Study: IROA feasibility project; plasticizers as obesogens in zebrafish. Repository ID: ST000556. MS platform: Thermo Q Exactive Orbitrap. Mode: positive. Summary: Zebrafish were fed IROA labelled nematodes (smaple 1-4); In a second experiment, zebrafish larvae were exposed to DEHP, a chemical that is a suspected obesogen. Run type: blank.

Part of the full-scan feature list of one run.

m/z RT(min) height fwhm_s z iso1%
175.098 17.17 1.5e5 7 - -
124.076 17.17 1.8e5 13 - -
123.079 17.18 2.1e7 15 1 6
135.079 17.19 4.7e7 13 1 8
161.081 17.19 3.7e7 10 1 9
94.052 17.19 1.6e7 14 - -
136.076 17.19 5.3e5 13 - -
82.053 17.21 2.2e6 16 1 5
135.070 17.22 3.0e5 10 - -
110.071 17.29 5.3e5 11 - -
135.038 17.29 1.8e5 3 - -
86.043 17.30 3.1e5 4 - -
84.068 17.30 2.8e5 10 - -
132.055 17.31 9.5e5 22 - -
135.119 17.31 1.4e5 3 - -
86.023 17.33 2.0e5 3 - -
